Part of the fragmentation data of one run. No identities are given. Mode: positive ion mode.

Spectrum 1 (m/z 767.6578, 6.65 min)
strong (>30%): 184.0730 626.5200
medium (5-30%): 185.0772 625.5245
weak (<5%): 580.5327 581.5402 582.5413 708.5320 765.1712

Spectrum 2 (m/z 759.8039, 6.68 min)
strong (>30%): 184.0738
medium (5-30%): 185.0769 186.0784

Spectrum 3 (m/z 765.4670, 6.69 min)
strong (>30%): 580.5400
medium (5-30%): 184.0735 185.0744 579.5399
weak (<5%): 578.7066

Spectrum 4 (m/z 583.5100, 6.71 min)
strong (>30%): 583.5073
medium (5-30%): 163.1530 279.2667
weak (<5%): 67.0563

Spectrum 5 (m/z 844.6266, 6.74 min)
strong (>30%): 184.0742 786.6009 844.6246
medium (5-30%): 185.0768 835.5954
weak (<5%): 785.5145

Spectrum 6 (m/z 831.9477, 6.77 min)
strong (>30%): 184.0740 648.5659 772.5623 810.6100 811.5875 811.6133
medium (5-30%): 185.0793 526.3254
weak (<5%): 648.6175

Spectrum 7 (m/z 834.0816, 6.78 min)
strong (>30%): 184.0735 650.5184 774.5134
medium (5-30%): 146.9807 628.5333 649.5245 773.4930 773.5316 810.5995 830.9463 831.9335 834.0764
weak (<5%): 798.5524 811.6002

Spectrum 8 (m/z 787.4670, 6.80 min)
strong (>30%): 184.0740
medium (5-30%): 185.0765 785.1093
weak (<5%): 125.0006

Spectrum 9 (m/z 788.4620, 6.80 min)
strong (>30%): 184.0739
medium (5-30%): 185.0767 186.0779
weak (<5%): 125.0006 786.1154

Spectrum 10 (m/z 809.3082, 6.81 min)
strong (>30%): 184.0728
medium (5-30%): 125.0007 625.5020 749.5073 750.5054 786.5874 787.6140 788.6010 806.0197 807.0948
weak (<5%): 166.0648 185.0785 528.3375 625.5352

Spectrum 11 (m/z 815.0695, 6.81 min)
strong (>30%): 184.0745 810.5993
medium (5-30%): 125.0021 185.0757 186.0784 506.3633 526.3273
weak (<5%): 187.0818 524.3787 544.3346

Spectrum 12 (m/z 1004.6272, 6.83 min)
strong (>30%): 810.5961
medium (5-30%): 184.0737 1004.6281

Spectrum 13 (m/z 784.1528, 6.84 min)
strong (>30%): 184.0740
medium (5-30%): 124.9998
weak (<5%): 781.5513

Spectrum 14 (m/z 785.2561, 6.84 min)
strong (>30%): 184.0730
medium (5-30%): 185.0789
weak (<5%): 125.0001

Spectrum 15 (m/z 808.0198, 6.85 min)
strong (>30%): 184.0733 786.6026 787.6071
medium (5-30%): 125.0022 185.0788 625.5082 651.5272 652.5310 749.5063 749.6088 788.5914
weak (<5%): 502.3298 788.6182

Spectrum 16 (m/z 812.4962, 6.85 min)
strong (>30%): 184.0742
medium (5-30%): 185.0768 186.0785 810.0302
weak (<5%): 125.0011

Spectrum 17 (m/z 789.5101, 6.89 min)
strong (>30%): 184.0737 185.0765
medium (5-30%): 186.0774 787.1270
weak (<5%): 787.0934

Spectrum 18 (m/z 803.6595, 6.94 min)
strong (>30%): 184.0732 803.6595
medium (5-30%): 745.5916
weak (<5%): 185.0753 451.3339 465.3449 744.5850 785.6416 801.1147

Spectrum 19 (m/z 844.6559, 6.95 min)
strong (>30%): 786.5980
medium (5-30%): 184.0732

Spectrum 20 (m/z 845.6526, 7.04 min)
strong (>30%): 184.0733 787.6053
medium (5-30%): 185.0769 786.4952 786.5535 842.9467
weak (<5%): 125.0013 786.5849 837.6276

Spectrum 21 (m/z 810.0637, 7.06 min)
strong (>30%): 184.0741
medium (5-30%): 796.6125 810.0716
weak (<5%): 750.5106 784.5696 785.6111 791.6481

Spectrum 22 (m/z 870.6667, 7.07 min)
strong (>30%): 812.6154
medium (5-30%): 184.0738 870.6637

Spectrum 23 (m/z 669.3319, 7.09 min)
strong (>30%): 264.2676 669.3314
medium (5-30%): 252.2674 282.2806 295.2974 492.3755
weak (<5%): 282.2671 441.9939 492.3441 618.0064

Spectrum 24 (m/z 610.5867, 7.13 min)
strong (>30%): 59.0647 610.5869
medium (5-30%): 264.2663 312.2606 313.2622 575.4893
weak (<5%): 311.2549 337.2668 338.2769 339.2900 534.5179 550.8127 574.4818 593.5076 608.6681

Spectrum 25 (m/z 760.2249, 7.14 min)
strong (>30%): 184.0728
medium (5-30%): 125.0002
weak (<5%): 741.6248

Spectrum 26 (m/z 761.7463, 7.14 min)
strong (>30%): 184.0732
medium (5-30%): 185.0760 186.0771
weak (<5%): 743.6287

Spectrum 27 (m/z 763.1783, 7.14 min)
strong (>30%): 184.0728
medium (5-30%): 125.0000

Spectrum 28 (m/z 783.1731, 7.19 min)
strong (>30%): 184.0711 385.2665 599.5638 723.5545 781.6111
medium (5-30%): 185.0815 385.2841 762.5994

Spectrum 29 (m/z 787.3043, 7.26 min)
strong (>30%): 184.0733
medium (5-30%): 125.0001 185.0757
weak (<5%): 279.1142 768.6440

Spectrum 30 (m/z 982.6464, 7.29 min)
strong (>30%): 788.6133
medium (5-30%): 184.0728 982.6417

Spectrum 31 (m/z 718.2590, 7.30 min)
strong (>30%): 599.5035
medium (5-30%): 184.0783 337.2669 337.3109

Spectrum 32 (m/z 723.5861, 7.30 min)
strong (>30%): 582.5433
medium (5-30%): 580.5325 581.5399
weak (<5%): 579.5322

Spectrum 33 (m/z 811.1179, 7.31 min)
strong (>30%): 184.0737
medium (5-30%): 751.5233 793.6576 809.0847
weak (<5%): 124.9993 751.5646 809.1149 809.5576

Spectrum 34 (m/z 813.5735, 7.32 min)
strong (>30%): 184.0736
medium (5-30%): 185.0766 186.0771
weak (<5%): 125.0003 795.6624 811.0885

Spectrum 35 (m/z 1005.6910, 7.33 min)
strong (>30%): 811.6666
medium (5-30%): 184.0734 1005.6940
weak (<5%): 811.5961

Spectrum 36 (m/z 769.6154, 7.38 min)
strong (>30%): 628.5991 769.6080
medium (5-30%): 184.0730 610.5854 628.5428 751.5973
weak (<5%): 262.2534 606.5548 626.5816 628.6548 708.5729 710.5255 726.5116 767.1227

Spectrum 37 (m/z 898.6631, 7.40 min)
strong (>30%): 184.0726 840.6393
medium (5-30%): 86.1055 555.3199 749.5289 779.5439 814.6243 839.6166 839.6438 895.7980
weak (<5%): 554.3300 868.1360

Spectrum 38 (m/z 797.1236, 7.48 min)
strong (>30%): 184.0729 603.0294 613.5692 797.1233
medium (5-30%): 125.0004 427.0102 612.5531 737.5477 737.5781

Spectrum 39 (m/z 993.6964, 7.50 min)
strong (>30%): 799.6677
medium (5-30%): 184.0731 831.6486 993.6918
weak (<5%): 933.6252

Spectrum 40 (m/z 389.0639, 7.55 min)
strong (>30%): 116.9685 195.0359
medium (5-30%): 371.0541
weak (<5%): 134.9787 389.0649

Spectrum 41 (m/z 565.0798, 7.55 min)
strong (>30%): 371.0543
medium (5-30%): 195.0363 310.9952 329.0076 565.0764
weak (<5%): 116.9708 268.9518

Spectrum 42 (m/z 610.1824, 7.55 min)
strong (>30%): 355.0700 610.1839
medium (5-30%): 221.0844 266.9978 281.0522 400.9812 489.0523 575.4974
weak (<5%): 147.0673 313.2776 326.9689 337.2767 355.1183 415.0375 577.1232

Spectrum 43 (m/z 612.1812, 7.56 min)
strong (>30%): 357.0695 612.1806
medium (5-30%): 223.0793 266.9934 281.0519 355.0735 356.0844 576.5026
weak (<5%): 73.0541 147.0751 148.0681 221.0816 222.0885 268.0023 268.9989 282.0504 283.0368 283.0468 312.2596 340.2963 417.0385

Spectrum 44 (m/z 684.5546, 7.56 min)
strong (>30%): 339.2854 667.5127 684.5458
medium (5-30%): 339.3001 339.3256 363.2987 432.4070 554.3395 649.5154 649.5409 666.6387
weak (<5%): 163.1463 523.4802

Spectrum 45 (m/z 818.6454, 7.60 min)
strong (>30%): 184.0734 818.6572
medium (5-30%): 758.4888 759.5286 760.5845 799.6850
weak (<5%): 124.9986 185.0744 186.0757 635.6325 759.6156 789.1035 801.6827 815.6622 816.0598

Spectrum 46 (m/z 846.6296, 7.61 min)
strong (>30%): 846.6360
medium (5-30%): 184.0740 787.5668 788.6185
weak (<5%): 184.0983 612.6068 663.5575 787.6381 787.6935 788.6782

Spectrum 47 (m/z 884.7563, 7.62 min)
strong (>30%): 884.7596
medium (5-30%): 184.0748
weak (<5%): 86.0992 198.0850 825.5683 825.6838 826.6367 826.6631

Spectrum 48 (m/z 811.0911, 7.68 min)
strong (>30%): 626.5849 627.5927 750.5745 751.5724 751.5989
medium (5-30%): 184.0730

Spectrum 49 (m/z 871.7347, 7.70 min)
strong (>30%): 813.6808
medium (5-30%): 184.0733 871.7269

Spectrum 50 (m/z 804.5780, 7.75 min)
strong (>30%): 804.5848
medium (5-30%): 385.2732 420.3239 663.5704
weak (<5%): 184.0746 322.3483 508.2854 621.4860 745.4855 746.5991

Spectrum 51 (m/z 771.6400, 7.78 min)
strong (>30%): 612.6059 630.6165 771.6321
medium (5-30%): 264.2684 753.6207
weak (<5%): 710.5839

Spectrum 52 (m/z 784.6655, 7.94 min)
strong (>30%): 184.0738 604.6021 766.6523 784.6599
medium (5-30%): 236.2361 264.2672 574.5966 586.5895 601.5170 622.6073 643.5974
weak (<5%): 185.0740 219.1724 588.6133

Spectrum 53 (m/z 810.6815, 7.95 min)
strong (>30%): 184.0733 630.6169 792.6683
medium (5-30%): 264.2683 612.6116 616.5726 648.6312 751.5830
weak (<5%): 282.2805 627.5942

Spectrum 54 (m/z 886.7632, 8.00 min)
strong (>30%): 886.7652
medium (5-30%): 703.5879 815.6962 826.5560 827.5922
weak (<5%): 86.0974 86.1121 146.9831 184.0749 198.0937 804.5435 815.7271 826.6740 828.7068 830.1733 836.6686 856.5498 868.6367 883.8335

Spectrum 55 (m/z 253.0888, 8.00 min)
strong (>30%): 59.0641 116.9687 195.0362
medium (5-30%): 134.9800 253.0886
weak (<5%): 114.9530

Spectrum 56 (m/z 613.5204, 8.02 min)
strong (>30%): 578.5210
medium (5-30%): 313.2735 314.2760 339.2885 340.2933
weak (<5%): 577.5176

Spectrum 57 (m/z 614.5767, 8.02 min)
strong (>30%): 579.5231
medium (5-30%): 313.2718 314.2766 340.2916 341.2955 578.5209
weak (<5%): 315.2790 339.2903 597.5312

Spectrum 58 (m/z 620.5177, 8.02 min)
strong (>30%): 602.5856 620.5197
medium (5-30%): 236.2370 254.2453 264.2686 584.5831
weak (<5%): 195.0335 525.2283 584.5607

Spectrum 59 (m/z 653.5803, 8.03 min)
strong (>30%): 339.2863 603.5519 653.5767
medium (5-30%): 59.0630 59.0680 121.1017 195.0404 265.2505 459.2324 603.5181

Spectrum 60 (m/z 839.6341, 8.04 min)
strong (>30%): 184.0728 645.5308 656.6143 780.5653 780.6031
medium (5-30%): 162.9673 185.0755 217.0151 218.0244 601.3992 644.5414 779.4473 821.0214 837.0624
weak (<5%): 615.4139 643.5195 654.6205 779.6107 802.6940

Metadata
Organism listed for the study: Homo sapiens/Rattus norvegicus
Method: QTOF positive mode
Data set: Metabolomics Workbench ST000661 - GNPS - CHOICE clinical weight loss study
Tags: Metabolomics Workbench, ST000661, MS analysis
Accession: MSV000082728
